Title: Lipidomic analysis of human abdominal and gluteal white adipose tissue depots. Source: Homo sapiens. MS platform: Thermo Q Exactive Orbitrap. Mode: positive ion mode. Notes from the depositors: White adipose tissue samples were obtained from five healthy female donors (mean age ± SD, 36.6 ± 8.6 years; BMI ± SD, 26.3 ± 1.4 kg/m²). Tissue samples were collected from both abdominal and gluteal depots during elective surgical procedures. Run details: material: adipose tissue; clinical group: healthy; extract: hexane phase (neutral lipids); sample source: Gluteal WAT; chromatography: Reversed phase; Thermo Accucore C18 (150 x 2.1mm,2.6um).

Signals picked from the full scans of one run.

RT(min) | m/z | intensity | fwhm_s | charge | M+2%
23.48 | 836.772 | 5.5e5 | 27 | - | -
23.48 | 945.825 | 5.0e5 | 13 | 1 | -
23.48 | 436.343 | 2.2e5 | 26 | - | -
23.48 | 658.512 | 2.2e5 | 572 | - | -
23.48 | 285.243 | 2.0e5 | 580 | - | -
23.48 | 992.903 | 2.0e5 | 13 | - | -
23.48 | 769.714 | 1.5e5 | 21 | - | -
23.48 | 502.412 | 1.4e5 | 26 | - | -
23.52 | 815.749 | 1.4e6 | 13 | 1 | -
23.52 | 856.748 | 2.8e5 | 42 | - | -
23.52 | 1107.952 | 2.1e5 | 32 | - | -
23.52 | 692.836 | 1.7e5 | 26 | - | -
23.52 | 996.895 | 1.5e5 | 16 | - | -
23.52 | 488.360 | 1.4e5 | 53 | - | -
23.52 | 739.628 | 1.3e5 | 16 | - | -
23.56 | 876.839 | 1.3e6 | 34 | 1 | -
23.56 | 1155.029 | 1.2e6 | 45 | - | -
23.56 | 847.761 | 1.1e6 | 295 | - | -
23.56 | 631.567 | 6.5e5 | 16 | 1 | -
23.56 | 818.725 | 5.1e5 | 309 | 1 | -
23.56 | 793.764 | 4.3e5 | 13 | - | -
23.56 | 1063.771 | 2.4e5 | 11 | - | -
23.56 | 933.048 | 2.3e5 | 16 | - | -
23.56 | 827.711 | 2.2e5 | 32 | - | -
23.56 | 265.217 | 2.0e5 | 66 | - | -
23.56 | 740.677 | 1.6e5 | 13 | - | -
23.61 | 962.899 | 1.4e6 | 40 | - | -
23.61 | 933.947 | 8.3e5 | 21 | - | -
23.61 | 638.574 | 8.2e5 | 661 | - | -
23.61 | 995.783 | 7.7e5 | 21 | - | -
23.61 | 1073.793 | 7.6e5 | 19 | 1 | -
23.61 | 1102.997 | 7.0e5 | 42 | 1 | -
23.61 | 1004.919 | 5.7e5 | 16 | 1 | -
23.61 | 1022.794 | 5.5e5 | 21 | 1 | -
23.61 | 1181.046 | 5.2e5 | 34 | 1 | -
23.61 | 1141.790 | 4.8e5 | 16 | 1 | -
23.61 | 934.022 | 3.8e5 | 16 | - | -
23.61 | 1160.987 | 3.6e5 | 29 | - | -
23.61 | 1131.758 | 2.2e5 | 13 | - | -
23.61 | 686.203 | 2.2e5 | 37 | - | -
23.61 | 998.784 | 2.1e5 | 24 | - | -
23.61 | 989.934 | 1.9e5 | 16 | - | -
23.61 | 740.640 | 1.7e5 | 16 | - | -
23.65 | 633.583 | 1.4e6 | 24 | 1 | -
23.65 | 584.527 | 3.7e5 | 598 | - | -
23.65 | 768.709 | 3.1e5 | 53 | - | -
23.65 | 1036.927 | 2.7e5 | 26 | - | -
23.65 | 845.744 | 2.3e5 | 125 | - | -
23.65 | 700.256 | 2.1e5 | 548 | - | -
23.65 | 545.462 | 1.9e5 | 571 | - | -
23.65 | 767.661 | 1.4e5 | 29 | - | -
23.65 | 772.277 | 1.4e5 | 42 | - | -
23.65 | 370.296 | 1.3e5 | 19 | - | -
23.70 | 893.797 | 1.5e6 | 16 | 1 | -
23.70 | 824.809 | 6.4e5 | 13 | 1 | -
23.70 | 1076.980 | 3.3e5 | 24 | - | -
23.70 | 636.558 | 2.5e5 | 590 | - | -
23.70 | 350.327 | 2.3e5 | 574 | - | -
23.70 | 1185.998 | 1.8e5 | 19 | 1 | -
23.70 | 252.189 | 1.7e5 | 35 | - | -
23.70 | 439.383 | 1.7e5 | 561 | - | -
23.74 | 921.826 | 8.2e5 | 13 | 1 | -
23.74 | 977.852 | 8.0e5 | 13 | 1 | -
23.74 | 968.901 | 7.9e5 | 19 | 1 | -
23.74 | 862.788 | 6.9e5 | 189 | - | -
23.74 | 966.887 | 6.4e5 | 32 | 1 | -
23.74 | 1133.968 | 5.0e5 | 32 | 1 | -
23.74 | 919.811 | 4.3e5 | 11 | - | -
23.74 | 947.841 | 3.9e5 | 19 | - | -
23.74 | 797.744 | 3.6e5 | 354 | - | -
23.74 | 766.694 | 3.3e5 | 399 | - | -
23.74 | 401.218 | 1.4e5 | 53 | - | -
23.79 | 998.912 | 1.2e6 | 16 | 1 | -
23.79 | 932.943 | 4.5e5 | 11 | - | -
23.79 | 1159.982 | 4.0e5 | 45 | - | -
23.79 | 483.410 | 2.0e5 | 29 | - | -
23.79 | 810.754 | 2.0e5 | 529 | - | -
23.79 | 597.442 | 1.4e5 | 48 | - | -
23.79 | 514.412 | 1.3e5 | 29 | - | -
23.83 | 969.764 | 1.1e6 | 16 | 1 | 57
23.83 | 1156.032 | 1.0e6 | 40 | - | -
23.83 | 906.705 | 8.6e5 | 16 | - | -
23.83 | 438.380 | 5.9e5 | 598 | - | -
23.83 | 907.024 | 5.6e5 | 13 | - | -
23.83 | 937.889 | 4.6e5 | 19 | - | -
23.83 | 1105.738 | 3.7e5 | 13 | 1 | -
23.83 | 908.977 | 3.7e5 | 11 | - | -
23.83 | 584.475 | 2.2e5 | 564 | - | -
23.83 | 838.785 | 2.2e5 | 35 | - | -
23.83 | 1054.741 | 2.0e5 | 13 | - | -
23.83 | 1132.758 | 1.9e5 | 13 | - | -
23.83 | 726.626 | 1.5e5 | 13 | - | -
23.87 | 607.568 | 1.5e6 | 16 | 1 | -
23.87 | 1047.781 | 8.8e5 | 16 | 1 | -
23.87 | 996.781 | 7.3e5 | 32 | 1 | -
23.87 | 978.908 | 6.7e5 | 19 | 1 | 30
23.87 | 1115.769 | 6.2e5 | 16 | 1 | -
23.87 | 341.306 | 3.5e5 | 653 | - | -
23.87 | 1037.752 | 3.0e5 | 16 | 1 | -
23.87 | 453.327 | 2.9e5 | 582 | - | -
